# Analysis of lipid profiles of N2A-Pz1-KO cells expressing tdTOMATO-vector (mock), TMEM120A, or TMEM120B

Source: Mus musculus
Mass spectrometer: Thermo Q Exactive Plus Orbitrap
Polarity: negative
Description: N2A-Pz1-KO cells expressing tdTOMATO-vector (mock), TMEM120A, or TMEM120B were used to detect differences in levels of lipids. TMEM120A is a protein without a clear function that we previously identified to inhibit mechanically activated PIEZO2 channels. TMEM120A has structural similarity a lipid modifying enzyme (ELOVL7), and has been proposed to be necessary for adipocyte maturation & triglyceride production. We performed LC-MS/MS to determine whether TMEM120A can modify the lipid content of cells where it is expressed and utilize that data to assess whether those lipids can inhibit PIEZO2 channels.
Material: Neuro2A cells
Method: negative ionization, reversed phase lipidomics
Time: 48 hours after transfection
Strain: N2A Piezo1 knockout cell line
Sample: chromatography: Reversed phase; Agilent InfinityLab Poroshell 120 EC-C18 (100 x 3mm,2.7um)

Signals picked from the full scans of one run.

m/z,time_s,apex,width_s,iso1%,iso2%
203.0327,674,6.4e5,17,-,-
652.4194,674,1.9e5,13,28,-
367.0386,674,1.6e5,15,-,-
927.5391,674,1.1e5,17,-,-
900.5120,674,6.7e4,11,-,-
227.0541,675,3.1e5,11,-,-
349.2359,675,1.9e5,13,21,-
285.0355,675,1.5e5,38,-,-
411.2516,675,6.1e5,12,27,-
435.2731,675,6.1e5,9,24,-
434.2767,675,3.3e5,9,-,-
441.2031,675,1.7e5,9,-,-
493.3360,675,7.5e4,7,-,-
551.0317,675,7.2e4,11,-,-
365.2252,675,7.0e4,8,-,-
305.0230,676,6.1e5,86,-,-
387.0261,676,4.5e5,17,-,-
508.3407,676,3.8e5,12,32,-
698.3640,676,1.0e5,7,-,-
575.2579,676,8.5e4,8,39,-
473.2673,676,6.6e4,6,-,-
431.2392,676,6.2e4,12,-,-
469.0292,677,2.0e5,10,-,-
493.2545,677,1.8e5,9,34,-
291.0073,677,1.2e5,13,-,-
718.4288,677,9.1e4,8,-,-
455.0135,677,7.5e4,12,-,-
265.0483,677,6.1e4,10,-,-
463.3639,678,1.1e5,10,-,-
425.2364,678,1.1e5,8,-,-
389.2888,680,2.3e5,6,18,-
943.3793,680,1.2e5,4,-,-
440.3381,680,7.4e4,4,-,-
435.2800,680,6.9e4,8,-,-
341.2695,680,2.4e5,12,-,-
345.2816,680,1.2e5,4,-,-
433.3323,680,1.1e5,8,-,-
481.3321,681,5.9e5,8,32,-
365.2670,681,1.9e5,8,-,-
536.4761,681,1.7e5,2,-,-
481.2545,681,1.6e5,4,-,-
256.2282,682,6.2e5,2,-,-
359.2646,682,4.0e5,14,-,-
409.2433,682,2.3e5,5,-,-
461.0145,682,1.3e5,4,-,-
353.2097,683,5.3e5,12,-,-
220.0266,683,4.6e5,5,-,-
561.4885,683,3.8e5,9,-,-
428.8735,683,3.3e5,10,-,-
306.0448,683,3.1e5,11,-,-
313.1914,683,3.0e5,16,-,-
260.0452,683,2.8e5,8,-,-
266.1510,683,2.3e5,24,-,-
429.3007,683,1.4e5,10,-,-
374.2765,683,1.3e5,8,-,-
431.2606,684,6.7e5,7,-,-
365.2363,684,6.1e5,13,-,-
301.2383,684,4.4e5,11,-,-
779.4664,684,4.2e5,13,-,-
429.2680,684,3.6e5,8,-,-
370.2783,684,3.5e5,11,-,-
680.4520,684,3.3e5,12,-,-
637.4280,684,2.8e5,16,-,-
490.8919,684,2.3e5,5,-,-
255.4930,684,2.2e5,9,-,-
218.0336,684,2.0e5,6,-,-
488.8945,684,2.0e5,12,-,-
221.0231,685,5.9e5,7,-,-
687.5794,685,2.5e5,8,-,-
293.2066,685,2.2e5,3,-,-
474.2711,685,2.2e5,10,-,-
893.6831,685,3.5e5,11,78,-
535.4726,685,3.5e5,7,-,-
435.2128,685,3.0e5,8,-,-
250.1450,685,2.2e5,15,-,-
234.0259,685,2.0e5,9,-,-
562.4920,685,1.8e5,21,-,-
401.2363,685,1.8e5,6,-,-
473.2746,685,1.5e5,8,-,-
323.2202,686,4.3e5,13,-,-
433.2562,686,3.8e5,8,-,-
291.2095,686,3.7e5,7,-,-
393.2676,686,3.5e5,13,-,-
395.2276,686,3.5e5,9,-,-
432.2599,686,3.4e5,8,-,-
811.6789,686,3.4e5,11,-,-
768.5421,686,3.0e5,9,-,-
641.0905,686,2.7e5,7,-,-
403.3043,686,2.6e5,12,-,-
662.4412,686,2.5e5,12,-,-
254.9738,686,2.2e5,10,-,-
631.4318,686,2.2e5,7,-,-
401.2696,686,2.1e5,13,-,-
613.5223,686,1.5e5,8,-,-
258.2397,687,5.0e5,10,-,-
340.2102,687,4.0e5,14,-,-
256.1050,687,3.5e5,10,-,-
216.0383,687,3.1e5,9,-,-
299.2589,687,1.8e5,8,-,-
255.2478,688,5.6e5,8,-,-
583.2449,688,3.5e5,14,-,-
393.2775,688,2.3e5,8,-,-
333.2453,688,2.3e5,15,-,-
894.5844,688,2.3e5,4,-,-
698.4658,689,4.2e5,11,-,-
375.2730,689,3.2e5,12,-,-
617.4646,689,2.6e5,11,-,-
413.2219,689,2.4e5,12,-,-
535.3426,689,2.2e5,8,-,-
975.6872,689,2.2e5,11,96,-
812.5801,689,1.9e5,5,-,-
440.3380,689,1.8e5,13,-,-
475.2675,689,1.8e5,8,-,-
430.8706,689,1.7e5,28,-,-
399.2514,690,2.9e5,16,-,-
409.2434,690,1.2e5,5,-,-
395.1945,690,2.7e5,15,-,-
417.3027,690,2.1e5,12,-,-
326.1875,690,1.8e5,22,-,-
611.5734,691,3.0e5,4,-,-
544.5318,691,2.1e5,5,-,-
422.2135,691,2.0e5,12,-,-
481.2544,691,1.5e5,5,-,-
367.2659,692,1.7e5,9,-,-
1211.1805,692,1.4e5,8,-,-
838.5982,692,9.9e4,5,-,-
723.4776,693,4.3e5,7,50,-
583.4705,693,3.6e5,8,-,-
281.3967,693,2.8e5,4,-,-
233.1547,693,1.8e5,9,-,-
535.4724,693,1.2e5,3,-,-
287.2857,694,5.2e5,12,-,-
401.3384,694,3.5e5,12,-,-
353.1830,694,2.6e5,9,-,-
642.3752,694,1.5e5,11,-,-
250.1449,694,1.4e5,9,-,-
411.2796,694,1.4e5,12,-,-
566.5141,694,1.2e5,13,-,-
317.2250,694,5.1e5,12,-,-
281.2329,694,4.1e5,6,-,-
661.4385,694,3.5e5,12,-,-
639.5567,694,2.9e5,10,60,-
444.3410,694,2.5e5,8,-,-
298.2831,694,2.0e5,13,-,-
412.2762,694,2.0e5,14,-,-
456.2798,694,1.6e5,9,-,-
281.2612,695,4.5e5,11,-,-
570.5482,695,3.7e5,8,-,-
370.2955,695,3.2e5,13,-,-
401.2363,695,2.8e5,11,-,-
327.2540,695,2.5e5,12,-,-
637.5887,695,1.6e5,9,-,-
350.3099,695,1.5e5,10,-,-
281.0964,696,5.9e5,4,-,-
379.2254,696,4.7e5,10,-,-
410.2765,696,3.4e5,14,-,-
351.1861,696,2.9e5,12,-,-
356.2674,696,2.5e5,8,-,-
429.3200,696,2.5e5,13,-,-
419.2833,696,2.3e5,12,-,-
403.2852,696,1.9e5,14,-,-
457.2765,696,1.9e5,7,-,-
427.2850,696,1.5e5,12,-,-
461.2286,696,1.5e5,12,-,-
282.2434,697,5.4e5,7,-,-
391.2519,697,4.9e5,13,-,-
609.4866,697,4.3e5,8,53,-
655.4212,697,1.9e5,10,-,-
596.4293,697,1.8e5,13,-,-
836.5691,697,1.6e5,7,47,-
945.7160,697,1.5e5,8,-,-
327.2903,697,1.3e5,12,-,-
749.4949,698,5.7e5,11,58,-
366.2259,698,4.4e5,16,-,-
371.3277,698,2.7e5,8,-,-
496.4368,698,2.7e5,12,-,-
319.2221,698,2.2e5,11,-,-
571.5517,698,1.7e5,7,-,-
665.5719,698,1.7e5,9,-,-
394.3169,698,1.6e5,12,-,-
503.2132,698,1.4e5,12,-,-
341.2040,698,1.4e5,8,-,-
373.2748,698,1.3e5,23,-,-
927.5395,698,1.2e5,26,-,-
428.3237,698,1.2e5,12,-,-
1053.7323,698,1.2e5,10,-,-
425.2672,699,5.5e5,15,30,-
429.3696,699,5.2e5,12,33,-
339.2070,699,4.3e5,14,-,-
401.2886,699,3.1e5,13,-,-
421.2101,699,2.9e5,11,30,-
469.2547,699,2.7e5,16,-,-
889.7271,699,2.3e5,9,66,-
673.6001,699,1.9e5,9,-,-
1056.5398,699,1.9e5,12,-,-
415.2650,699,1.8e5,12,-,-
312.1718,699,1.6e5,16,-,-
417.3587,699,1.6e5,6,-,-
490.8915,699,1.2e5,11,-,-
318.2286,699,1.1e5,9,-,-
355.2639,699,6.3e5,12,-,-
385.2805,699,4.7e5,13,42,-
359.2606,699,2.5e5,14,-,-
400.2922,699,2.0e5,8,-,-
344.2649,699,1.9e5,11,-,-
717.4721,699,1.6e5,5,-,-
369.2619,699,1.6e5,9,-,-
534.0000,699,1.3e5,34,-,-
392.2555,699,1.1e5,6,-,-
229.9695,699,6.3e4,11,-,-
284.2586,700,3.7e5,11,-,-
465.0088,700,2.8e5,50,26,-
837.2814,700,2.0e5,14,-,-
831.4971,700,1.7e5,13,-,-
492.3456,700,1.7e5,7,-,-
589.2733,700,1.2e5,11,-,-
437.2677,700,1.0e5,7,-,-
254.2206,700,8.8e4,11,-,-
349.2358,701,3.2e5,12,-,-
507.2701,701,2.5e5,13,-,-
765.4739,701,9.3e4,6,-,-
281.3964,702,4.7e5,6,-,-
421.2432,702,4.3e5,13,-,-
474.3620,702,4.2e5,9,-,-
453.3352,702,4.1e5,11,-,-
429.0507,702,3.5e5,35,-,-
427.0536,702,2.4e5,35,-,-
613.5204,702,2.2e5,6,57,-
448.2291,702,1.8e5,11,-,-
551.5040,702,1.8e5,6,-,-
463.3639,702,1.2e5,12,-,-
1057.5432,702,1.1e5,6,-,-
269.2449,702,8.5e4,4,-,-
213.1496,702,8.0e4,8,-,-
810.5519,703,4.0e5,12,49,-
435.2591,703,2.2e5,7,-,-
223.0283,703,1.2e5,7,-,-
485.4016,703,1.0e5,9,-,-
282.4037,703,9.9e4,6,-,-
473.3058,703,9.7e4,7,-,-
513.2418,703,9.4e4,6,-,-
361.2637,703,8.3e4,11,-,-
393.2678,703,8.2e4,8,-,-
297.2432,703,7.7e4,16,-,-
413.2672,704,5.3e5,11,-,-
217.0030,704,4.1e5,37,-,-
437.2887,704,4.1e5,8,28,-
431.2390,704,2.1e5,7,-,-
461.0146,704,2.0e5,42,-,-
239.0598,704,1.6e5,9,-,-
467.0059,704,1.6e5,38,-,-
712.3791,704,1.3e5,8,-,-
494.3612,704,1.2e5,6,-,-
427.2519,704,9.4e4,8,-,-
384.3229,704,6.2e4,9,-,-
403.2641,704,2.3e5,11,-,-
467.2439,704,6.7e4,16,-,-
630.3754,705,2.9e5,12,39,-
539.3948,705,1.5e5,10,-,-
496.9726,705,1.5e5,30,-,-
495.2702,705,1.1e5,13,-,-
481.2546,705,6.3e4,25,-,-
609.2612,706,2.2e5,19,39,-
595.3975,706,1.7e5,9,-,-
367.2408,706,7.8e4,7,-,-
791.4892,707,1.9e5,13,-,-
436.2923,707,1.7e5,11,-,-
443.2473,707,1.5e5,8,-,-
691.2654,707,9.9e4,8,-,-
385.3433,707,9.5e4,7,-,-
1239.2143,707,9.0e4,6,-,-
404.2676,707,8.8e4,7,-,-
1137.6925,707,8.1e4,4,-,-
433.0449,707,8.0e4,16,-,-
780.5054,707,7.2e4,11,-,-
252.0016,707,7.1e4,20,-,-
1016.7568,707,6.5e4,8,-,-
255.2263,708,2.0e5,8,-,-
355.2853,708,1.3e5,12,-,-
958.5289,708,1.1e5,11,-,-
522.4524,708,8.9e4,8,-,-
352.2242,708,7.1e4,21,-,-
856.5381,708,7.1e4,10,-,-
1017.7594,708,6.7e4,3,-,-
779.4733,708,6.5e4,10,-,-
220.9906,709,8.7e4,29,-,-
255.3635,709,6.2e4,7,-,-
573.4863,709,6.0e4,6,-,-
351.2516,709,6.1e5,12,-,-
876.5253,709,3.6e5,11,47,15
375.2731,709,2.6e5,12,24,-
374.2768,709,1.7e5,12,-,-
495.4417,709,7.9e4,11,-,-
210.9866,709,6.3e4,18,-,-
217.0030,710,4.4e5,32,-,-
255.2261,710,1.9e5,9,-,-
583.2453,710,1.1e5,22,-,-
306.0448,710,8.5e4,13,-,-
691.4571,710,6.8e4,13,-,-
503.3951,710,6.1e4,13,-,-
319.2641,711,4.9e5,12,21,-
463.0117,711,3.8e5,55,19,-
433.2548,711,1.8e5,10,21,-
515.2576,711,9.4e4,8,-,-
792.4922,711,7.3e4,11,-,-
352.2549,712,1.3e5,13,-,-
330.2696,712,7.5e4,8,-,-
458.3275,712,6.2e4,10,-,-
465.4313,713,1.0e5,13,-,-
457.2468,713,6.3e4,14,-,-
714.8984,713,6.0e4,12,133,-
693.4726,714,1.1e5,12,-,-
306.0265,714,1.0e5,19,-,-
469.3533,714,8.2e4,13,-,-
478.3184,714,6.8e4,23,-,-
1436.7919,714,2.5e5,9,80,42
471.2703,715,2.9e5,11,-,-
403.2522,715,2.8e5,12,23,-
591.4030,715,1.5e5,13,-,-
553.2730,715,1.4e5,12,-,-
720.4444,715,9.7e4,10,-,-
1355.2860,715,7.9e4,8,-,-
638.4403,716,4.5e5,12,37,-
369.3010,716,1.5e5,15,26,-
805.4890,716,1.3e5,15,47,-
343.2408,716,7.8e4,13,-,-
393.1717,716,7.2e4,24,-,-
369.2818,717,2.7e5,13,19,29
1253.2280,717,1.4e5,12,43,-
451.2830,717,1.0e5,10,-,-
903.5441,717,7.9e4,13,-,-
368.2852,717,7.0e4,13,-,-
841.5046,717,6.4e4,21,-,-
472.2737,718,1.0e5,10,-,-
392.2418,718,1.0e5,12,-,-
365.2229,718,8.3e4,12,-,-
411.2961,718,7.3e4,12,-,-
497.3998,718,6.8e4,10,-,-
984.5443,718,6.4e4,13,76,-
412.2924,719,5.2e5,12,23,44
865.5057,719,2.1e5,12,54,-
1256.2043,719,8.8e4,12,58,-
307.2568,719,8.6e4,9,-,-
1167.7028,719,7.7e4,7,65,-
788.5328,719,7.7e4,16,-,-
902.5411,719,1.6e5,13,-,-
743.4876,719,1.4e5,21,-,-
459.2704,719,7.6e4,10,-,-
1253.7498,719,6.0e4,5,-,-
1233.7123,720,4.3e5,11,64,23
835.2639,720,2.6e5,24,-,-
377.2673,720,2.3e5,13,28,-
206.0071,720,1.3e5,21,-,-
746.4599,720,1.2e5,12,39,-
721.4944,720,9.8e4,12,-,-
850.5853,720,9.0e4,16,57,-
1315.7115,720,8.7e4,8,68,-
664.4557,721,6.4e5,13,39,12
357.2798,721,4.2e5,11,28,-
708.4834,721,2.7e5,12,39,-
475.3640,721,2.7e5,10,27,-
403.3429,721,2.4e5,12,-,-
536.3718,721,2.1e5,11,34,-
401.2889,721,1.5e5,15,30,-
227.1653,721,1.0e5,24,-,-
469.0292,722,1.9e5,23,-,-
226.0577,723,1.7e5,25,-,-
450.3244,723,1.1e5,9,38,-
808.2452,723,1.0e5,21,75,-
449.0417,724,1.1e5,22,-,-
817.5043,724,1.0e5,14,-,-
373.0105,724,1.0e5,21,-,-
387.0261,724,4.3e5,27,14,-
720.4914,724,3.8e5,16,-,-
285.0355,724,2.6e5,25,-,-
255.2275,724,8.0e4,12,-,-
299.0060,724,7.4e4,26,-,-
823.5562,724,6.4e4,8,-,-
227.0541,726,3.5e5,29,-,-
801.4920,726,1.2e5,12,-,-
265.0483,726,1.2e5,21,-,-
607.4214,726,1.1e5,6,-,-
609.9022,726,7.2e4,24,-,-
367.0386,727,2.3e5,24,-,-
808.5009,727,1.5e5,8,-,-
291.0073,727,1.0e5,28,-,-
562.3879,728,5.7e5,18,-,-
633.4374,728,3.4e5,13,-,-
834.5881,728,2.9e5,15,-,-
441.0695,728,1.4e5,13,-,-
1381.8023,728,7.6e4,7,-,-
932.2836,728,6.9e4,8,-,-
828.5108,729,1.6e5,5,-,-
470.2544,729,1.4e5,18,48,-
867.5214,729,1.4e5,10,-,-
796.5731,729,1.0e5,11,53,-
600.4282,729,9.6e4,4,-,-
783.5208,729,6.7e4,7,-,-
611.2768,730,1.7e5,3,-,-
445.0636,730,1.5e5,17,-,-
